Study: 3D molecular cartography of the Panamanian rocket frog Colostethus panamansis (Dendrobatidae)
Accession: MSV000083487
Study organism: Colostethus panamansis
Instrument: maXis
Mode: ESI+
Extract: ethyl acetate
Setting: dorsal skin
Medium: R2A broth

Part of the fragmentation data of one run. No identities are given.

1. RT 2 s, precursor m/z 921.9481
Peak m/z: 301.0828 565.9551 602.0181 622.0279 705.9672 713.7502 789.9880
Intensity: 50 41 31 100 31 41 89

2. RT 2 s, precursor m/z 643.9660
Peak m/z: 266.9505 276.9946 311.9631 374.8516 383.9952 517.9972 573.7933 597.9636 600.7676 602.0319 604.7662 620.7345
Intensity: 33 30 32 40 25 26 25 58 30 100 30 26

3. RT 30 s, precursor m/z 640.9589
Peak m/z: 132.9861 181.0242 277.8280 526.7514 538.0275 602.0290
Intensity: 26 41 27 29 24 100

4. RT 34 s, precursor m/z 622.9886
Peak m/z: 287.9463 289.9413 291.9384 331.9545 351.9602 393.9695 413.9759 415.9710 455.9874 457.9837 475.9945 477.9886 540.0056 541.0109 558.0166
Intensity: 6 6 5 9 9 22 15 15 17 5 24 43 100 12 34

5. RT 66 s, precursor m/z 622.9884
Peak m/z: 289.9425 291.9391 329.9586 331.9536 351.9603 353.9562 393.9716 395.9659 413.9786 415.9727 455.9858 457.9862 475.9935 477.9890 478.9903 540.0054 541.0066 558.0173
Intensity: 8 5 5 9 10 5 22 5 14 13 19 8 25 37 5 100 15 31

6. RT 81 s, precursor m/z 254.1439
Peak m/z: 98.0604 122.1001 125.0713 167.1172 169.1350 194.1266 195.1129 196.1174 197.1237 212.9522 220.1046
Intensity: 10 7 19 25 10 21 100 19 10 5 5

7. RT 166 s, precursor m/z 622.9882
Peak m/z: 289.9434 331.9536 333.9516 351.9604 353.9549 373.9626 393.9707 395.9666 413.9766 415.9721 455.9880 457.9824 475.9949 477.9887 478.9839 540.0052 541.0077 558.0159
Intensity: 5 12 5 8 5 4 22 5 13 15 20 6 24 44 5 100 12 32

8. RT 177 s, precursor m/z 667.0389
Peak m/z: 540.0020 622.0303 623.0308
Intensity: 10 100 13

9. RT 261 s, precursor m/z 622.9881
Peak m/z: 269.9376 289.9430 331.9534 351.9628 353.9545 393.9704 413.9781 415.9705 455.9878 457.9846 475.9933 477.9902 540.0055 541.0099 558.0163 559.0162
Intensity: 5 5 12 9 4 22 15 10 16 6 24 40 100 10 26 4

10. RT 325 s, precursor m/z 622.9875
Peak m/z: 289.9428 290.9271 331.9542 333.9469 351.9594 373.9622 393.9708 395.9663 413.9776 415.9736 455.9873 457.9848 475.9904 477.9884 540.0055 541.0103 558.0154
Intensity: 6 5 12 4 8 4 23 5 12 13 19 7 26 37 100 14 32

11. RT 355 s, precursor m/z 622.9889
Peak m/z: 287.9489 289.9436 290.9288 329.9582 331.9529 351.9582 373.9649 393.9717 413.9755 415.9709 455.9872 457.9836 475.9931 477.9890 478.9846 540.0056 541.0082 558.0157
Intensity: 4 7 5 5 10 9 5 22 14 14 19 7 21 36 5 100 12 35

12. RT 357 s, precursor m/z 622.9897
Peak m/z: 269.9338 287.9471 289.9430 331.9543 333.9503 351.9601 353.9562 393.9716 395.9642 413.9758 415.9724 455.9875 457.9843 475.9942 477.9884 540.0065 541.0076 558.0148
Intensity: 5 5 5 10 5 8 4 17 5 11 16 15 6 21 38 100 11 34

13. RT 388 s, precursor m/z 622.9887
Peak m/z: 289.9424 331.9532 351.9611 353.9552 393.9709 395.9660 413.9767 415.9713 455.9866 457.9838 475.9939 477.9883 478.9897 540.0049 541.0076 558.0172
Intensity: 7 12 9 5 22 6 17 17 20 6 23 45 5 100 11 37

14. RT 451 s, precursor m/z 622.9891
Peak m/z: 269.9373 287.9458 289.9434 329.9558 331.9540 351.9596 353.9586 393.9699 395.9684 413.9767 415.9744 455.9874 457.9835 475.9919 477.9893 540.0055 541.0083 558.0170
Intensity: 4 5 6 5 13 10 6 26 4 14 15 20 6 22 41 100 13 32

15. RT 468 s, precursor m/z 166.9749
Peak m/z: 96.0453 103.0513 105.0702 133.0131 134.0135 144.0410 149.0442 150.1047 151.0252 152.0239 153.0215
Intensity: 12 13 8 35 24 8 24 10 100 30 29

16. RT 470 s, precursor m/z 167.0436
Peak m/z: 102.9676 103.0568 115.0015 116.0005 120.0821 130.0665 133.0152 134.0100 135.0270 138.9866 145.0487 148.0862 149.0423 150.0513 151.0232 152.0224 153.0251 156.9988
Intensity: 8 11 7 8 10 6 39 12 6 8 7 9 12 7 100 9 8 9

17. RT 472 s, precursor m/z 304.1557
Peak m/z: 97.0692 120.0818 125.0734 132.0789 147.1306 169.0907 175.0876 198.8999 200.1121 209.1300 217.1332 218.1336 240.9674 245.1280 246.1343 247.1333 260.9566 268.9628
Intensity: 7 15 7 7 8 9 21 10 23 9 66 10 8 100 15 8 7 7

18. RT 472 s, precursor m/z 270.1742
Peak m/z: 98.0615 99.0624 109.0998 123.0456 141.1035 166.1226 166.9450 169.0852 183.1500 211.1420 212.1445 220.9571 226.1437 230.0850 238.9714 253.1668 256.9791 258.9637
Intensity: 13 9 11 10 20 16 8 11 77 100 12 12 19 8 15 15 16 13

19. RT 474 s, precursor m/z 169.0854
Peak m/z: 97.0603 98.0636 123.9708 133.0151 135.0075 141.9914 149.0458 151.0240 152.0261 153.0190 154.0198 154.0726 166.9505 167.0560 167.0853
Intensity: 13 32 17 32 27 13 11 100 18 21 15 17 9 15 9

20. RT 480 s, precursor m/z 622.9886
Peak m/z: 269.9356 287.9453 289.9432 290.9264 309.9499 331.9536 349.9646 351.9600 393.9709 413.9754 415.9729 455.9866 457.9828 475.9916 477.9894 540.0054 541.0128 558.0161
Intensity: 6 5 8 5 6 12 5 11 22 19 14 23 6 25 41 100 13 35

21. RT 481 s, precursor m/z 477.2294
Peak m/z: 103.1199 133.1029 180.1393 191.1064 219.0992 237.1150 244.0958 259.0103 264.1471 269.0902 294.1676 301.2113 339.2247 418.1969 430.1810 432.2028 433.2099 434.2058
Intensity: 9 11 9 11 13 13 12 10 12 9 35 10 13 10 14 100 22 12

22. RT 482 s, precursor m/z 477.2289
Peak m/z: 163.1136 188.0743 266.1693 276.1634 294.1675 326.1483 327.7875 386.1963 414.1930 418.1883 432.2055 433.2076 434.2257
Intensity: 5 4 7 7 15 4 6 10 16 6 100 21 6

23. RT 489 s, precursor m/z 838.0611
Peak m/z: 196.0987 203.1020 216.0668 307.1350 318.9239 547.1214 551.0281 595.0806 605.0318 622.0107 623.0300 639.2591 644.0132 645.0296 645.0943 668.0021 697.8514 821.1757
Intensity: 8 8 15 6 7 7 7 6 10 7 8 7 100 13 7 8 8 7

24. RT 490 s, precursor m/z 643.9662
Peak m/z: 170.1275 185.0934 199.0592 226.0852 278.0215 361.9826 368.0247 383.1490 414.1330 462.8860 476.9325 477.4559 521.9844 535.7687 566.8469 573.5726 602.0060 640.2979
Intensity: 65 69 67 64 76 65 75 75 72 70 80 67 70 81 65 97 100 67

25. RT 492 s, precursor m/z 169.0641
Peak m/z: 115.0552 116.0536 131.0695 133.0157 134.0125 137.1035 140.0483 142.0650 151.0205 167.0547
Intensity: 100 30 15 16 16 16 11 32 22 18

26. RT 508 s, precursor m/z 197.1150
Peak m/z: 98.0584 99.0483 100.0770 109.0875 110.0602 124.1121 125.0805 125.1117 141.1370 148.9286 151.1214 153.0666 154.0745 155.0764 169.1347 180.1014 181.0982 195.1098
Intensity: 20 5 17 5 5 42 5 10 24 4 4 26 100 17 40 11 7 6

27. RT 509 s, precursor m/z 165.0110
Peak m/z: 110.0605 133.0125 149.0470 151.0197 163.0783 165.0101
Intensity: 33 65 31 100 33 31

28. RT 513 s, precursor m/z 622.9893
Peak m/z: 269.9409 289.9426 290.9296 329.9578 331.9549 351.9613 393.9724 395.9662 413.9773 415.9721 455.9865 457.9854 475.9943 477.9900 478.9871 540.0060 541.0078 558.0174
Intensity: 7 8 4 5 11 9 26 5 14 13 19 5 25 36 6 100 12 25

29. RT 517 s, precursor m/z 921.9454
Peak m/z: 280.0996 289.9797 299.1354 325.1462 331.1151 348.0986 419.7731 530.2154 622.0345 644.0150 654.9772 657.7949 662.7098 671.1646 728.6146 736.4741 749.6337 790.9945
Intensity: 59 54 100 52 61 48 90 60 91 86 59 49 59 49 55 54 56 55

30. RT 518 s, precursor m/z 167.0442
Peak m/z: 114.0429 115.0046 123.0917 130.0632 133.0139 137.1087 149.0513 151.0244 152.0246 153.0234 160.0282
Intensity: 10 13 14 15 35 16 13 100 19 12 10

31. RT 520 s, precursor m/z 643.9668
Peak m/z: 138.0530 244.1372 257.0043 272.9801 278.8696 284.0889 298.9954 313.1133 344.1462 427.2225 437.7830 441.8340 477.0386 485.8474 515.2200 534.0966 555.9466 602.0284
Intensity: 33 33 54 33 37 31 33 35 32 31 32 36 36 36 31 32 40 100

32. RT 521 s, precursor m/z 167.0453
Peak m/z: 120.0810 133.0131 140.9835 149.0421 151.0251 152.0309 153.0181 158.0024
Intensity: 11 53 14 21 100 9 7 7

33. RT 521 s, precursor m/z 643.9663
Peak m/z: 155.0828 209.0865 234.0216 295.1859 387.1655 388.1770 401.1884 413.1408 463.7903 468.2015 490.7155 492.1847 508.1854 552.0165 576.5931 602.0185 603.0235 639.3294
Intensity: 33 36 30 33 28 33 31 29 47 37 30 35 28 32 40 100 33 31

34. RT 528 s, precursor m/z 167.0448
Peak m/z: 120.0829 131.9996 133.0159 149.0457 151.0236 152.0261 153.0206 156.8311
Intensity: 8 7 19 18 100 8 6 5

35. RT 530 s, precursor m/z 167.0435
Peak m/z: 115.0076 118.0625 118.9433 119.0482 131.9534 133.0158 134.0083 134.9951 149.0416 150.9900 151.0242 152.0268 156.9948 161.0060
Intensity: 12 11 9 11 8 30 8 9 10 8 100 11 7 7

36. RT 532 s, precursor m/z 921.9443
Peak m/z: 105.0246 219.1011 233.1278 247.9343 256.0832 267.1090 307.1230 378.9702 415.0401 499.9504 548.9333 622.0404 639.0884 639.9136 678.9385 679.5432 710.9395 742.8762
Intensity: 50 42 70 42 50 43 100 60 42 43 64 44 42 41 58 44 41 55

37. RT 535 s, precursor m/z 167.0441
Peak m/z: 115.0025 120.0820 124.0874 125.0845 130.0636 133.0135 134.0115 135.9920 137.0078 149.0442 149.0947 151.0240 152.0203 153.0192
Intensity: 11 10 4 6 10 41 10 5 5 7 8 100 18 11

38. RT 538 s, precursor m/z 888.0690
Peak m/z: 245.1278 267.1094 268.1097 284.0385 338.8889 341.2523 362.9239 370.1545 383.9961 413.0380 417.8725 419.0220 644.0126 645.0160 646.0072 667.2082 767.9611 874.3852
Intensity: 10 48 4 5 6 5 4 5 6 4 5 4 100 12 6 4 5 4

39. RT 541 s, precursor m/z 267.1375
Peak m/z: 132.9632 133.0878 135.9706 136.0653 137.0119 150.9759 153.0963 154.8970 155.1398 180.8628 222.9901 223.0168 227.9324 241.0228 243.0043 249.1506 255.1106 261.0134
Intensity: 100 40 47 41 42 44 46 65 50 41 44 91 50 92 85 74 65 49

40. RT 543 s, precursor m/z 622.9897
Peak m/z: 289.9429 290.9275 331.9552 351.9579 353.9550 373.9615 393.9721 413.9775 415.9712 455.9861 457.9821 475.9924 477.9896 478.9911 540.0062 541.0056 558.0148 559.0195
Intensity: 5 5 11 8 7 5 19 16 13 17 5 18 37 6 100 10 32 5

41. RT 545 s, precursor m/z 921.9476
Peak m/z: 176.0686 182.9732 188.0714 265.0706 287.0310 301.9953 305.1111 313.0614 339.1519 454.9142 466.0103 559.8295 594.9813 603.3254 610.7244 644.0074 652.6562 668.9345
Intensity: 79 100 85 93 59 78 72 60 57 69 65 56 63 62 67 86 70 67

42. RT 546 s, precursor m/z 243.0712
Peak m/z: 118.0667 130.0641 145.0759 170.0711 172.0868 173.0906 190.0974 198.0659 199.0686 199.0944 200.0826 216.0767 217.0817 225.0761
Intensity: 6 7 14 18 100 8 5 56 11 5 13 72 7 5

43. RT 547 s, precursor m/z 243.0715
Peak m/z: 116.0517 118.0659 145.0764 154.0781 157.0617 170.0714 172.0880 173.0842 175.9512 191.1089 198.0655 199.0751 199.0915 213.0161 216.0780 217.0868 218.0787 225.0413
Intensity: 9 10 24 9 9 43 100 13 8 11 92 9 13 8 53 16 8 10

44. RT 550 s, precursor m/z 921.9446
Peak m/z: 175.0299 351.1236 448.0534 462.8427 516.1027 517.7836 573.0580 579.0319 594.1289 622.0370 644.1436 666.1119 677.9570 726.8497 789.9977 808.8223 828.0287 845.1013
Intensity: 76 85 91 67 85 63 68 63 77 75 76 64 76 67 100 65 63 72

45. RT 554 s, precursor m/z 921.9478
Peak m/z: 181.0413 263.1425 282.9674 297.1138 335.1781 357.1471 383.2403 425.0898 495.2235 584.8152 604.1191 622.0080 623.7449 644.0135 666.2295 694.8800 784.9396 846.1047
Intensity: 82 79 63 80 71 63 66 64 66 66 61 85 64 100 64 64 64 61

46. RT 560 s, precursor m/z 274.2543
Peak m/z: 106.0842 107.0939 131.0857 137.1020 165.0245 177.1242 212.2400 215.0681 223.0251 226.0758 230.2506 231.2537 238.2544 256.2640 257.2676 259.2791 260.9376 272.2439
Intensity: 50 11 6 10 13 10 15 7 7 7 20 6 6 100 18 8 8 7

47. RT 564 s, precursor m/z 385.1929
Peak m/z: 99.0830 121.0630 123.1157 162.0973 177.1266 195.0824 205.0007 238.9018 249.1314 252.9472 271.0469 271.1206 272.1626 304.1781 323.1796 329.1014 362.0149 383.2571
Intensity: 100 79 81 77 71 75 65 67 56 53 51 56 81 74 66 71 75 93

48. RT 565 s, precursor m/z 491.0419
Peak m/z: 112.0795 118.0030 140.0663 140.1444 173.0181 209.0779 251.0919 262.0471 269.9406 295.1428 304.1040 343.9232 369.2772 389.2905 444.3468 445.3546 446.3586 489.4079
Intensity: 7 5 7 8 6 6 6 6 6 6 8 6 7 6 100 30 22 36

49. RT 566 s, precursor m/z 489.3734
Peak m/z: 109.1230 111.0814 180.9997 228.0016 235.1092 249.0234 252.9427 257.0031 305.1898 320.8500 343.0000 372.1047 418.1828 426.3401 444.3416 444.4451 445.3579 446.3410
Intensity: 10 7 7 6 7 8 8 8 7 6 7 7 7 13 100 8 32 7

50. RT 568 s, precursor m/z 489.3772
Peak m/z: 97.0221 112.0740 199.1418 213.0854 221.1397 246.1227 282.2164 301.1182 302.0750 328.7668 347.7312 409.0148 444.3473 445.3533 446.3424 466.2847 487.2290 487.2903
Intensity: 7 6 6 7 5 6 6 7 6 6 5 6 100 32 6 5 5 7

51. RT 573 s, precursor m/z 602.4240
Peak m/z: 166.0627 190.1308 196.0383 212.1451 230.1597 234.1202 251.1499 272.9569 278.9637 341.2333 341.9883 351.9154 519.9271 548.3005 574.4501 576.3168 585.4506 587.4431
Intensity: 14 11 13 13 11 21 100 13 13 12 12 11 12 14 13 12 40 18

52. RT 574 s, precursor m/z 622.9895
Peak m/z: 287.9479 289.9431 291.9457 331.9547 351.9598 393.9704 413.9761 415.9725 455.9852 457.9817 475.9943 477.9887 540.0054 541.0108 558.0154
Intensity: 5 6 5 11 8 21 11 14 21 5 19 37 100 13 29

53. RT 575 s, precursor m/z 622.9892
Peak m/z: 289.9420 290.9253 331.9532 349.9636 351.9589 352.9430 353.9559 393.9701 395.9672 413.9770 415.9720 455.9879 457.9860 475.9913 477.9888 540.0056 541.0101 558.0154
Intensity: 9 5 10 4 8 4 6 23 4 16 15 19 6 21 38 100 14 38

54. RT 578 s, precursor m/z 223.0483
Peak m/z: 127.0766 135.0492 137.0910 153.0991 165.0885 169.0217 175.7871 190.9944 192.0054 203.0036 207.0288 209.0119 210.0136 219.0269
Intensity: 19 20 21 21 26 23 18 48 31 20 100 60 19 22

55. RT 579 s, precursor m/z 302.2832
Peak m/z: 106.0825 123.0806 135.0806 146.0571 164.0887 171.1265 177.9181 181.0768 200.9442 224.9846 226.9997 238.9961 245.1192 259.2735 261.0807 261.1597 284.2912 285.3014
Intensity: 10 11 13 10 13 14 12 10 11 10 10 13 15 15 13 12 100 22

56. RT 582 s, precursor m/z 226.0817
Peak m/z: 116.0501 117.0545 118.0631 142.0487 143.0634 154.0688 156.0613 157.0807 163.0570 181.0748 182.0831 183.0796 196.0931 198.1007 207.0829 208.0875 209.0279 209.0874
Intensity: 5 5 7 18 13 7 15 8 6 100 22 9 7 50 12 78 5 5

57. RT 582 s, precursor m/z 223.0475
Peak m/z: 107.0518 117.0755 143.0631 149.0471 169.0321 178.1338 178.9653 181.0261 181.0771 190.9995 192.0095 207.0289 208.0853 209.0142 210.0091
Intensity: 22 29 19 23 20 27 21 19 24 100 23 56 40 68 40

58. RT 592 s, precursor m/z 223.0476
Peak m/z: 121.0641 123.0297 149.0594 165.0341 177.9665 183.1380 191.0005 197.9892 202.9712 204.9243 207.0359 208.0487 209.0114
Intensity: 23 21 26 37 27 21 28 26 21 23 78 26 100

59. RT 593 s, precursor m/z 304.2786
Peak m/z: 97.0988 105.0746 109.1016 144.0391 144.0802 163.1087 174.9710 202.1210 206.9684 206.9850 212.2368 213.2394 220.9679 221.1905 267.8511 287.0826 287.1165 302.3040
Intensity: 8 8 11 8 7 12 7 8 6 10 100 31 7 8 10 7 10 9

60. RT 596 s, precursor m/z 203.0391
Peak m/z: 109.0115 125.0061 184.0304 185.0412 186.0493 187.0518 188.0483
Intensity: 7 14 5 50 100 12 6

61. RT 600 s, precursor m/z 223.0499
Peak m/z: 121.0288 151.0299 159.0323 165.0195 166.0269 168.0750 169.0387 177.0902 190.9997 191.9918 192.9918 207.0030 207.0293 208.0301 209.0113 209.0330 211.0438
Intensity: 28 20 18 17 23 28 22 33 100 22 19 21 77 31 68 37 21

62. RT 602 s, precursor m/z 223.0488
Peak m/z: 116.9743 133.0216 137.0689 149.1041 150.0217 154.9711 155.0238 171.0218 190.0233 191.0030 207.0318 209.0093 210.0102 211.0226 219.1722
Intensity: 27 17 13 18 14 13 19 16 16 76 46 100 41 21 15

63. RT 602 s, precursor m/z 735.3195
Peak m/z: 100.0529 115.0373 135.0799 136.9998 173.1005 209.1164 210.1174 288.9388 310.1354 337.2517 377.0038 408.1910 413.2933 417.1407 464.1161 567.1192 567.2876 568.2896
Intensity: 7 6 42 5 11 100 14 6 8 8 6 7 6 7 5 6 9 6

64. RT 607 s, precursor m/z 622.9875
Peak m/z: 125.9920 289.9441 331.9529 351.9579 393.9720 413.9760 415.9717 455.9893 457.9874 475.9938 477.9891 478.9917 540.0074 541.0090 558.0174
Intensity: 4 5 11 8 20 14 12 16 5 20 38 4 100 10 31

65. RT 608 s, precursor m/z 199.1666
Peak m/z: 98.0824 100.0756 101.0988 117.0770 117.1036 126.9710 130.0612 150.0823 156.9639 177.9505
Intensity: 7 100 5 6 32 6 5 5 8 7

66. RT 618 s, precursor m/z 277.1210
Peak m/z: 99.0948 108.0458 123.1384 133.1026 137.0446 138.0119 157.0756 173.1052 192.0935 196.0446 197.0418 198.0249 198.0490 201.1059 247.1199 248.0761 258.0531 275.1585
Intensity: 11 7 11 8 6 8 8 6 7 100 11 8 8 8 9 6 7 8

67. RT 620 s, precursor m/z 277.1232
Peak m/z: 103.1184 109.0959 115.0734 121.0595 165.0258 166.0165 178.0303 189.0902 189.1280 195.1418 196.0434 197.0471 198.0424 205.0822 219.0612 242.0295
Intensity: 5 7 5 5 8 5 5 5 7 6 100 15 8 5 6 6

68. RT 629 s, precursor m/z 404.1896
Peak m/z: 147.1169 175.0147 193.0275 227.0434 231.0791 275.0683 331.1297 332.1340 387.2012 388.1957
Intensity: 5 43 13 6 16 21 100 16 11 5

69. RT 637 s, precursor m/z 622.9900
Peak m/z: 125.9899 269.9370 289.9436 290.9262 331.9540 351.9615 353.9588 393.9688 413.9769 415.9707 455.9863 457.9828 475.9904 477.9896 478.9862 540.0064 541.0100 558.0169
Intensity: 6 8 7 5 15 8 7 27 15 16 20 6 22 41 6 100 13 27

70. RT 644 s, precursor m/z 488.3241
Peak m/z: 105.0669 115.0763 119.0906 120.0920 121.1017 133.1013 135.0814 136.0623 137.0458 190.1291 241.0594 267.0632 335.2961 386.7007 402.2474 444.3513 471.3303 472.3380
Intensity: 5 7 6 8 5 7 10 21 100 7 7 7 14 5 6 14 40 15

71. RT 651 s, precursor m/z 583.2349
Peak m/z: 114.0919 115.0865 125.0238 135.9750 137.0530 165.0538 175.0568 200.9330 207.0925 235.1420 313.9815 325.2000 366.3001 391.2061 423.2009 480.9612 540.0242 558.0157
Intensity: 77 73 92 76 95 78 81 93 98 78 73 85 74 81 100 75 74 72

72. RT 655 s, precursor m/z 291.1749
Peak m/z: 233.1554 249.1843 250.1866
Intensity: 16 100 17

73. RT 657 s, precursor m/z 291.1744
Peak m/z: 125.1149 137.0970 203.1094 219.1445 233.1551 234.1573 249.1832 250.1867
Intensity: 4 5 5 4 10 6 100 23

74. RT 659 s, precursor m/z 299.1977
Peak m/z: 95.0517 107.0594 108.0960 119.0906 121.1031 123.0412 126.0946 139.9990 151.1147 157.0989 163.1488 189.1646 210.9946 266.1448 266.9975 274.9764 282.2825 283.3168
Intensity: 76 68 66 55 88 62 50 100 60 57 59 72 50 60 62 52 57 54
